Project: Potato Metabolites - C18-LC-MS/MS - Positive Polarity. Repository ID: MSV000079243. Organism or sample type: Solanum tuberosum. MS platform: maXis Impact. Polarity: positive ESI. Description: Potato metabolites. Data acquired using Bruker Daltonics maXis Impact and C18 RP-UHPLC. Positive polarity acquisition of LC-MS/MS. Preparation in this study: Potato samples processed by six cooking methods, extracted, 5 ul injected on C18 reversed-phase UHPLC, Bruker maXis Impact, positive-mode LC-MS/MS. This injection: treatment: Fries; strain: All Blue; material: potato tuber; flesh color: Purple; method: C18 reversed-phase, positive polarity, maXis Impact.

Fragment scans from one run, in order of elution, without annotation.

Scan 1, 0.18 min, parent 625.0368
++++ [over 60%] at m/z 622.0278.
+++ [25 to 60%] at m/z 623.0310.
++ [5 to 25%] at m/z 540.0046	477.9890	475.9950	455.9902	558.0165	393.9700	541.0078.
+ [up to 5%] at m/z 413.9749.

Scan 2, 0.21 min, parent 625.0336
++++ [over 60%] at m/z 622.0284.
+++ [25 to 60%] at m/z 623.0311.
++ [5 to 25%] at m/z 540.0037	477.9862	558.0134	455.9858.
+ [up to 5%] at m/z 393.9691	541.0075.

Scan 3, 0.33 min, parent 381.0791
++++ [over 60%] at m/z 381.0781.
+++ [25 to 60%] at m/z 130.0561	219.0321.
++ [5 to 25%] at m/z 130.0823	188.0899	202.0820	174.0334	137.0697	118.0903	203.0535	238.0711	114.0599	343.1491	201.0095	271.1324	361.1586	127.0966	145.0559.

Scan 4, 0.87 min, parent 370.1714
++++ [over 60%] at m/z 232.1076	311.1537	190.0833	162.0888.
+++ [25 to 60%] at m/z 370.1668	233.0961	114.0987	189.1073	353.1450	341.1533	231.1197	97.0732	204.1081	256.1125	274.1152	310.1530	147.0871	234.0806.

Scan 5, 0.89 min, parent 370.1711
++++ [over 60%] at m/z 232.1051	162.0903	190.0853.
+++ [25 to 60%] at m/z 276.0981	114.1032	370.1656	234.0754	189.0998	274.1246	204.1033	353.1470	275.0988	239.0972	166.1131	136.1120	198.1120	233.0900	310.1581.

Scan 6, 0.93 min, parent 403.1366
++++ [over 60%] at m/z 259.0925	169.0591.
+++ [25 to 60%] at m/z 241.0833	401.1780	213.0869	127.0382	215.1035.
++ [5 to 25%] at m/z 166.0515	123.0548	260.0930	277.1122	151.0461	181.0605	403.1334	339.1879	195.0759	383.1616	109.0324.

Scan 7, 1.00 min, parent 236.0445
++++ [over 60%] at m/z 175.0874.
+++ [25 to 60%] at m/z 221.0935	147.0922.
++ [5 to 25%] at m/z 136.9915	109.0786	193.1048	176.0708	161.0730	177.0998	192.1061	131.0592	164.0606	121.0738	159.0895	193.1349	106.0698	93.0669	145.0801.

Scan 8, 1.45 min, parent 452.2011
++++ [over 60%] at m/z 287.1242	226.1065.
+++ [25 to 60%] at m/z 269.1131	208.0968	204.0619.
++ [5 to 25%] at m/z 233.0908	270.1103	166.0876	288.1253	216.0621	227.1097	221.0914	244.1157	160.0744	251.1034	270.0894	152.0663	188.0687.

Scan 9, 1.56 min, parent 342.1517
++++ [over 60%] at m/z 207.0652.
+++ [25 to 60%] at m/z 276.1247	219.0726	208.0988	134.0978.
++ [5 to 25%] at m/z 295.1961	324.1385	190.0848	200.1018	260.1424	133.0607	210.1163	234.1160	127.0327	173.0686	138.0961	179.0738	147.0925.

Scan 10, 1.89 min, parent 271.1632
++++ [over 60%] at m/z 192.0660.
+++ [25 to 60%] at m/z 148.0758.
++ [5 to 25%] at m/z 253.1555	193.0685	120.0774	271.1643	235.1441	207.1533	147.0679	118.0636	120.0423	146.0593	134.0557	180.0604	251.1415	161.1054	133.0757	96.0565.

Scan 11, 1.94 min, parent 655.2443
++++ [over 60%] at m/z 339.1161.
++ [5 to 25%] at m/z 261.0865	622.0196	340.1193	321.1085	120.0444	365.1501	262.0835	328.1454	293.0219	267.0445	178.0904.
+ [up to 5%] at m/z 311.1369	251.0357	283.1446	217.1317	575.2116	203.0888.

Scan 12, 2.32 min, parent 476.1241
++++ [over 60%] at m/z 163.0379.
++ [5 to 25%] at m/z 164.0409	313.1085	108.0446	437.1844	398.1123	379.6610	195.0210	343.1244	294.0932	225.0428	177.1143	139.0363	278.0712	332.1228	385.0693	138.0938	273.0038.

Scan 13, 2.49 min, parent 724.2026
++++ [over 60%] at m/z 680.2084.
+++ [25 to 60%] at m/z 167.0332	127.0326	681.2108.
++ [5 to 25%] at m/z 333.0635	293.0619	682.2113	622.0286	518.1661	104.0690	168.0381	185.0943	289.0689	622.1392	97.0283	167.0730	623.1541	128.0339.

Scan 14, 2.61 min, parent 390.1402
++++ [over 60%] at m/z 163.0392.
++ [5 to 25%] at m/z 145.0277	355.2154	179.0434	102.9495	149.0204	301.1521	178.1028	245.1167	164.0406	178.0618	186.0522	287.1486	388.1843	220.1187	256.1047	145.0505	289.1568.

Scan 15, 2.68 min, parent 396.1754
++++ [over 60%] at m/z 396.1772.
+++ [25 to 60%] at m/z 318.1460	127.0453.
++ [5 to 25%] at m/z 135.0892	394.1581	148.0795	186.0848	111.0432	188.0891	362.1354	112.0347	255.1145	345.1348	360.1569	266.1418	317.1235	335.1641	98.0541.

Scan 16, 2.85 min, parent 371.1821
++++ [over 60%] at m/z 371.1806.
++ [5 to 25%] at m/z 354.1658	222.1323	258.1312	353.1596	96.0658	127.0341	208.1152	209.0830	222.1061	355.1394	144.0664	227.1408	101.9633	253.1129	136.9908	137.0770	141.0972.

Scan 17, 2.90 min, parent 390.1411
++++ [over 60%] at m/z 163.0384.
++ [5 to 25%] at m/z 164.0423	121.0624	139.0383	111.0380	107.0488	188.0725	305.1624	269.1313	253.1177	127.0354	264.1605	112.1105	185.0636	181.0591	117.0311	145.0280	151.0438.

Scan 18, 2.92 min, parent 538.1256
++++ [over 60%] at m/z 231.0404	306.0605.
++ [5 to 25%] at m/z 181.0569	289.0349	130.0443	184.0660	334.0548	135.0591	232.0492	185.0414	211.0138	308.0931	233.0606	308.0487	335.0521	409.0866	318.0420	243.0454.

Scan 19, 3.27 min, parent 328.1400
++++ [over 60%] at m/z 132.0798.
++ [5 to 25%] at m/z 178.0834	120.0764	133.0831	133.0515	124.0730	197.0672	134.0280	108.0454	113.1190	183.1183	45.9965	123.0453	150.0980	224.0179	226.1478	130.0628	186.9916.

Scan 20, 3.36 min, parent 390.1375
++++ [over 60%] at m/z 163.0378.
+++ [25 to 60%] at m/z 135.0421.
++ [5 to 25%] at m/z 145.0300	263.1064	149.0201	101.0578	202.1208	264.1017	191.0375	281.1157	204.0590	127.0396	164.0384	214.0749	121.0668	205.0686	226.1135	271.0658.

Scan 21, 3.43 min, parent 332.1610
++++ [over 60%] at m/z 332.1618.
++ [5 to 25%] at m/z 261.1249	243.1105	314.1474	122.0571	225.1005	262.1230	171.0986	151.1025	208.1051	145.0788	192.9027	312.1348	88.9715	170.0606	205.0630	271.1444	133.0998.

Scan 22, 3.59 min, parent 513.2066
++++ [over 60%] at m/z 294.0941	242.1005.
++ [5 to 25%] at m/z 293.0581	338.1629	224.0908	294.1574	335.1931	368.0776	293.1071	205.0657	279.0824	330.1052	246.0752	154.0521	193.0904	228.0976	243.0966	315.0113.

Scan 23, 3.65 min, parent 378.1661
++++ [over 60%] at m/z 378.1684.
+++ [25 to 60%] at m/z 210.1049.
++ [5 to 25%] at m/z 263.1208	133.0707	233.0974	197.1252	213.1044	216.0943	261.1334	282.0767	188.0771	216.0626	294.0985	162.0971	358.1393	361.1863	362.1202	224.1193.

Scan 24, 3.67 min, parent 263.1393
++++ [over 60%] at m/z 263.1381.
++ [5 to 25%] at m/z 217.1370	245.1311	119.0595	151.0861	201.1036	175.0808	130.0895	195.0752	216.1190	222.1292	147.0519	204.1096	146.0573	100.0886	149.0696	200.1150	160.1107.

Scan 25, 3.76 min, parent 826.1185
++++ [over 60%] at m/z 622.0297.
+++ [25 to 60%] at m/z 188.0709.
++ [5 to 25%] at m/z 205.0969	623.0307	189.0744.

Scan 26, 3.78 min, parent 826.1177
++++ [over 60%] at m/z 622.0290.
+++ [25 to 60%] at m/z 188.0699.
++ [5 to 25%] at m/z 205.0967	623.0306	189.0724.
+ [up to 5%] at m/z 206.0985.

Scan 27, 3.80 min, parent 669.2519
++++ [over 60%] at m/z 188.0700.
+++ [25 to 60%] at m/z 205.0962.
++ [5 to 25%] at m/z 146.0600	140.0448	189.0718	386.1404	463.1079	308.0914	144.0782	206.1057	332.0305	239.1000	197.0432	332.1243	462.1921	238.0762	370.1623.
+ [up to 5%] at m/z 536.2009.

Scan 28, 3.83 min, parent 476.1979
++++ [over 60%] at m/z 188.0704.
+++ [25 to 60%] at m/z 146.0606.
++ [5 to 25%] at m/z 189.0729	205.0972	127.0385	144.0789	159.0896.
+ [up to 5%] at m/z 206.0864.

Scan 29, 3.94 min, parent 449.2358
++++ [over 60%] at m/z 449.2343.
+++ [25 to 60%] at m/z 136.0636	112.0491	230.1130.
++ [5 to 25%] at m/z 430.1635	447.2101	218.1348	430.1900	297.1123	433.1666	97.0284	197.1036	204.0987	317.1543	301.1416	163.0318	213.0964	152.0574.

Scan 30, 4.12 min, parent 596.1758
++++ [over 60%] at m/z 239.1011	264.0871	222.0765	208.0598.
+++ [25 to 60%] at m/z 299.1227	238.0715	194.0796	246.0752	221.0949.
++ [5 to 25%] at m/z 178.0876	282.0956	305.0760	220.0596	237.0889	287.0663	512.1347	142.0344	127.0404.

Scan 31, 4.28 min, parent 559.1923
++++ [over 60%] at m/z 144.0810	217.0971.
++ [5 to 25%] at m/z 145.0827	188.0705	218.1001.
+ [up to 5%] at m/z 261.0843.

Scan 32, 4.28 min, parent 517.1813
++++ [over 60%] at m/z 144.0806.
+++ [25 to 60%] at m/z 217.0964.
++ [5 to 25%] at m/z 145.0823	218.0994	515.2270.
+ [up to 5%] at m/z 163.0402	173.1073.

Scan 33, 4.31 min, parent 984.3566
++++ [over 60%] at m/z 177.0555	160.0963	142.0849	322.1446.
+++ [25 to 60%] at m/z 984.3513	448.1902	339.1052	178.0633	317.0606.
++ [5 to 25%] at m/z 449.2018	145.0315	303.0745	145.0504	340.1067	529.2953	163.0750	395.0954	231.0413.

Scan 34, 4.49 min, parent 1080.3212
++++ [over 60%] at m/z 163.0385.
+++ [25 to 60%] at m/z 355.1013.
++ [5 to 25%] at m/z 551.1248	374.0714	747.1439	164.0405	551.6266	356.1081	377.0821.
+ [up to 5%] at m/z 163.0831.

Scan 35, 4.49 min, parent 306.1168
++++ [over 60%] at m/z 158.0595	130.0648.
+++ [25 to 60%] at m/z 175.0863	196.0936	157.0758	132.0425.
++ [5 to 25%] at m/z 195.0917	201.0713	159.0634	153.0181	286.1287	147.0450	231.0659	123.0457	147.0896	225.0992	163.0398	206.0768.

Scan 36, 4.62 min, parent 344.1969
++++ [over 60%] at m/z 344.1976	250.1082.
+++ [25 to 60%] at m/z 222.1122	224.1276.
++ [5 to 25%] at m/z 178.1216	274.1060	166.0504	134.0949	264.1227	292.1164	108.0462	165.1036	138.0547	223.1122	122.0965	249.1236	220.1288	180.1035.

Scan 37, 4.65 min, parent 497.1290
++++ [over 60%] at m/z 167.0354.
++ [5 to 25%] at m/z 315.0457	187.0899	163.0388	317.0633	328.1463	177.0221	127.0375	209.0466	385.1832	479.2085	185.1083	205.0461	160.0719	316.0520	205.1005	142.0828	477.2112.

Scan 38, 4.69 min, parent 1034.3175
++++ [over 60%] at m/z 401.0866.
+++ [25 to 60%] at m/z 563.1400	855.2310.
++ [5 to 25%] at m/z 402.0896	1017.2839	293.1009	1018.2914	564.1461	856.2333	147.0445	725.1838	400.1425	403.0892	1019.2874	726.1954.
+ [up to 5%] at m/z 857.2563	383.0743.

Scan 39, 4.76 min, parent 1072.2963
++++ [over 60%] at m/z 167.0329	293.1011	147.0444.
+++ [25 to 60%] at m/z 317.0627	275.0903	168.0344	459.1229.
++ [5 to 25%] at m/z 335.0752	329.0777	185.0436	211.0217	420.0932	235.0672	163.0369	480.1424	772.2051	145.0513	284.0819.

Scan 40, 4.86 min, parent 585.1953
++++ [over 60%] at m/z 147.0439.
+++ [25 to 60%] at m/z 317.0627	293.1065	362.1221.
++ [5 to 25%] at m/z 583.2311	222.1093	162.0726	163.0403	169.0467	235.1343	130.0471	318.0606	202.0898	81.0302	207.0657	465.1576	170.0755	325.1091.

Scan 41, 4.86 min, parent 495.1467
++++ [over 60%] at m/z 495.1474.
+++ [25 to 60%] at m/z 151.0413	147.0436.
++ [5 to 25%] at m/z 317.0652	177.0559	121.0634	187.0781	163.0390	148.0465	109.1139	134.0972	136.0755	463.1606	98.9778	161.0887	322.1627	215.1218	293.1014.

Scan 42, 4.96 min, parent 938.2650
++++ [over 60%] at m/z 321.0601	147.0439	317.0659	293.1015.
+++ [25 to 60%] at m/z 195.0287	318.0691	303.0500	153.0177.
++ [5 to 25%] at m/z 322.0645	319.0716	294.1055	127.0383	196.0313	772.2137	148.0474	480.1216	773.2186	231.1005.

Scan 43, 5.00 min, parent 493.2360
++++ [over 60%] at m/z 147.0431.
+++ [25 to 60%] at m/z 222.1140	293.1832.
++ [5 to 25%] at m/z 177.0587	317.0648	182.0813	185.1656	315.0509	213.1587	165.0546	119.0508	223.1157	281.1508	293.1020	91.0541	271.0561	149.0487	193.0970.

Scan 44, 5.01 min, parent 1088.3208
++++ [over 60%] at m/z 616.1633	454.1149.
+++ [25 to 60%] at m/z 1088.3232	147.0438	293.1022	617.1662	472.1213	455.1125	796.2354.
++ [5 to 25%] at m/z 634.1744	317.0644	294.1080	797.2315	618.1767	424.1026	473.1190	908.2470	909.2632.

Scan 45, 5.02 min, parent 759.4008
++++ [over 60%] at m/z 287.0541.
+++ [25 to 60%] at m/z 317.0661	759.4072	391.0985	244.1307	129.1038	293.1807.
++ [5 to 25%] at m/z 288.0602	147.0401	101.1057	177.0543	101.0757	119.0587	120.0879	326.1688	686.3840	163.0403	200.1460.

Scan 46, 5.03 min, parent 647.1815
++++ [over 60%] at m/z 147.0431	293.0992.
+++ [25 to 60%] at m/z 317.0645.
++ [5 to 25%] at m/z 163.0343	177.0526	148.0452	119.0465	213.0904	83.0672	111.0405	149.0562	165.0598	231.0572	347.1731	112.0494	141.1103	235.1402	344.2045.

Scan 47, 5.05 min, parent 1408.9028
++++ [over 60%] at m/z 317.0661.
+++ [25 to 60%] at m/z 933.2646	771.2102	479.1180	934.2682.
++ [5 to 25%] at m/z 318.0691	772.2156	935.2680	480.1227.

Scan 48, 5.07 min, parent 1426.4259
++++ [over 60%] at m/z 317.0656	933.2628.
+++ [25 to 60%] at m/z 771.2129	934.2648	479.1195	318.0677.
++ [5 to 25%] at m/z 772.2113	935.2719	480.1200	973.2557	319.0710	773.2111	963.2792	335.0760.

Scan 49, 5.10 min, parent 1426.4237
++++ [over 60%] at m/z 317.0658	933.2618.
+++ [25 to 60%] at m/z 771.2108	934.2729	479.1160.
++ [5 to 25%] at m/z 318.0692	772.2170	935.2641	480.1185	963.2781	964.2798	773.2171.
+ [up to 5%] at m/z 293.0991	335.0733	936.2673.

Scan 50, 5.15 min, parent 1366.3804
++++ [over 60%] at m/z 317.0651	933.2672.
+++ [25 to 60%] at m/z 479.1198	934.2701	771.2081	318.0713	772.2142.
++ [5 to 25%] at m/z 935.2717	480.1232	293.1003	773.2112	335.0740	302.0476.
+ [up to 5%] at m/z 148.0408	936.2787	331.0896	963.2512	167.0276.

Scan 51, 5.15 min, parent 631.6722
++++ [over 60%] at m/z 129.1017.
+++ [25 to 60%] at m/z 147.0769	120.0778	185.1624	276.1693	187.1091	183.1495.
++ [5 to 25%] at m/z 570.3242	130.0496	215.1031	317.0623	503.2980	404.2272	213.1605	194.1123	326.1652	228.1296	302.1337.

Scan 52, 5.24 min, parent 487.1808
++++ [over 60%] at m/z 147.0431.
+++ [25 to 60%] at m/z 293.1028.
++ [5 to 25%] at m/z 331.0823	257.0849	148.0492	145.0303	111.0474	177.0556	173.0629	294.1052	332.0889.
+ [up to 5%] at m/z 169.0656	315.0563	317.0621	146.9687	83.0497	170.0820	83.0727.

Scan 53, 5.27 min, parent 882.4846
++++ [over 60%] at m/z 882.4851.
+ [up to 5%] at m/z 147.0441	880.5210	317.0672	771.2109	205.0586	729.2653	575.1602	85.0307	866.4973	264.1351	358.1065	841.8329	880.3209	366.6874	142.0878	84.0471	844.3903.

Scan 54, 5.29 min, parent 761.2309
++++ [over 60%] at m/z 147.0438	249.0377	293.1026.
+++ [25 to 60%] at m/z 411.0855	622.0225.
++ [5 to 25%] at m/z 148.0512	250.0430	177.0560	517.0700	317.0689	318.0739	301.0808	759.2817	304.0698	129.0639	178.0721	474.2336	115.0627.

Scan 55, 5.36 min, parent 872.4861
++++ [over 60%] at m/z 872.4866.
+++ [25 to 60%] at m/z 129.1005	869.5168	868.5052	870.5098.
++ [5 to 25%] at m/z 185.1645	456.2859	766.4073	147.0423	570.3215	502.2963	317.0608	147.0772	736.3997	213.1606	358.1718	801.4402	121.0859.

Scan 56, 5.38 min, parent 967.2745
++++ [over 60%] at m/z 177.0540	147.0435	293.1011.
+++ [25 to 60%] at m/z 323.1121	167.0337	185.0449	317.0655.
++ [5 to 25%] at m/z 193.0490	294.1049	324.1155	318.0697	213.0907	148.0482	275.0901	207.0637	127.0379	331.0810	319.0789.

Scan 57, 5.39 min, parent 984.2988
++++ [over 60%] at m/z 293.1011	147.0440.
+++ [25 to 60%] at m/z 167.0313	275.0886.
++ [5 to 25%] at m/z 294.1071	185.0456	141.0529	148.0465	349.0839	231.1024	165.0559	107.0496	323.1167	331.0824	187.0854	276.0976	249.0432	177.0527.

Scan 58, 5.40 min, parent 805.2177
++++ [over 60%] at m/z 147.0440	293.0982.
+++ [25 to 60%] at m/z 318.0606	317.0677	177.0546.
++ [5 to 25%] at m/z 215.1588	213.1043	771.2039	276.0924	275.0855	331.0861	252.1111	167.0309	148.0547	226.1331	126.0298	337.0670	116.0726.

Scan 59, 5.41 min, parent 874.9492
++++ [over 60%] at m/z 147.0773	246.1450	874.9507.
+++ [25 to 60%] at m/z 276.0999	570.3198	129.1010	165.0680	356.1909	130.0505	872.4819	120.0788	780.4575	185.1647	440.2201	147.0423.
++ [5 to 25%] at m/z 399.1729	782.4014	374.2044.

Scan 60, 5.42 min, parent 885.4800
++++ [over 60%] at m/z 885.4841.
+++ [25 to 60%] at m/z 882.4866	883.4886	866.4916	147.0410	371.1526.
++ [5 to 25%] at m/z 828.9213	435.1068	300.1130	413.2105	293.1817	586.2949	585.2903	294.1108	169.1374	183.1428	474.2593	567.2739.

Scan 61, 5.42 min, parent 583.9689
++++ [over 60%] at m/z 129.0999.
+++ [25 to 60%] at m/z 570.3280	313.1522.
++ [5 to 25%] at m/z 147.0403	326.1733	120.0779	243.1953	147.0747	225.1876	201.1238	330.1850	183.1713	492.2668	86.0948	207.1128	208.1229	179.1234	194.1170.

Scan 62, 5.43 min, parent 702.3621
++++ [over 60%] at m/z 326.1699	230.0767	183.1483.
+++ [25 to 60%] at m/z 129.1022	327.1238	130.0484	147.0747.
++ [5 to 25%] at m/z 185.0544	246.1443	588.3250	202.0809	327.1735	445.2026	502.3067	211.1480	207.1095	229.1203	299.1371.

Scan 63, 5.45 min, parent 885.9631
++++ [over 60%] at m/z 882.4976	883.4780	866.4810.
+++ [25 to 60%] at m/z 147.0419	293.1022	177.0547	472.1810	884.2315	430.3396	881.9740	148.0451	186.1201	883.7125	120.0783	880.3821	433.1077	455.1472	159.1229.

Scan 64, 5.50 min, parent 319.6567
++++ [over 60%] at m/z 123.0440.
+++ [25 to 60%] at m/z 222.1130.
++ [5 to 25%] at m/z 165.0529	124.0465	137.0583	223.1153	293.1832	310.2019	236.1266.
+ [up to 5%] at m/z 221.1297.

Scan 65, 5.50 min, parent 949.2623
++++ [over 60%] at m/z 331.0808.
+++ [25 to 60%] at m/z 147.0436.
++ [5 to 25%] at m/z 317.0627	493.1315	785.2297	332.0830	293.1012	947.2811	786.2284	177.0553	301.0724	230.1121	494.1311	148.0487	204.0830	460.1839	213.0907	226.1577.

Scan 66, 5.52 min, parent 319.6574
++++ [over 60%] at m/z 123.0439.
+++ [25 to 60%] at m/z 222.1089.
++ [5 to 25%] at m/z 124.0449	163.0813	165.0527	137.0602	217.0760	94.0303	208.0951	236.1295	119.0499	166.0721	221.1228	65.9927	110.0722	222.1767	122.1031	150.9631.

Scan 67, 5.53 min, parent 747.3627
++++ [over 60%] at m/z 183.1715.
+++ [25 to 60%] at m/z 189.1642	243.1974	145.0484	207.1730	165.1615	163.0578.
++ [5 to 25%] at m/z 622.0255	127.0428	184.1776	261.2134	317.0594	223.1677	208.1798	225.1853	111.0415	119.0942	147.0419.

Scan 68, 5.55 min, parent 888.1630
++++ [over 60%] at m/z 886.5111.
+++ [25 to 60%] at m/z 885.4955	884.4976	159.0905.
++ [5 to 25%] at m/z 563.2213	120.0796	377.1545	110.0700	130.0639	448.1976	564.2197	129.0986	175.1101	136.0742	282.1060	878.1718	170.0578	233.1297.

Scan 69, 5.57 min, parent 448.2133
++++ [over 60%] at m/z 163.1107.
+++ [25 to 60%] at m/z 173.0938	187.1099	215.1038	145.0981	191.1043.
++ [5 to 25%] at m/z 233.1149	125.0575	205.1205	164.1118	147.1147	414.3287	105.0669	143.0662	139.0766	159.1130	107.0817	97.0257.

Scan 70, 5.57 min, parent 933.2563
++++ [over 60%] at m/z 317.0629.
++ [5 to 25%] at m/z 771.2067	318.0681	933.2569	479.1129	772.1988	293.1012	480.1110.

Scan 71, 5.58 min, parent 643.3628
++++ [over 60%] at m/z 129.1000	185.1275	157.1317.
+++ [25 to 60%] at m/z 86.0947	147.0751	298.2103	276.1661	130.0481.
++ [5 to 25%] at m/z 491.2562	183.1488	570.3167	201.1212	326.1669	183.1107	200.1384	185.1597	207.1120	120.0795.

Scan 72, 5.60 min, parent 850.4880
++++ [over 60%] at m/z 850.4847.
+ [up to 5%] at m/z 320.1483	221.1042	159.0919	416.1792	147.0492	111.0449	435.1552	847.1102	598.5784	694.9843	847.4621	821.5839	185.0948	459.2574	196.0625	177.1000	135.1252.

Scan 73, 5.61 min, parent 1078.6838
++++ [over 60%] at m/z 429.2973	249.0984	883.4631.
+++ [25 to 60%] at m/z 221.1032	435.1560	147.0625	884.4581	129.0508	320.1331.
++ [5 to 25%] at m/z 411.2839	430.3018	293.1116	1038.1619	1065.4141	591.3490	120.0803	412.2921	159.0901.

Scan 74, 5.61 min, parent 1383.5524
++++ [over 60%] at m/z 1383.5551	435.1567	249.0972.
+++ [25 to 60%] at m/z 221.1023	320.1313	436.1586.
++ [5 to 25%] at m/z 1378.1786	1377.8806	437.1612	222.1042	110.0716	645.2968	130.0603	293.1002	250.0966	1377.5819	1238.8202	429.2943.
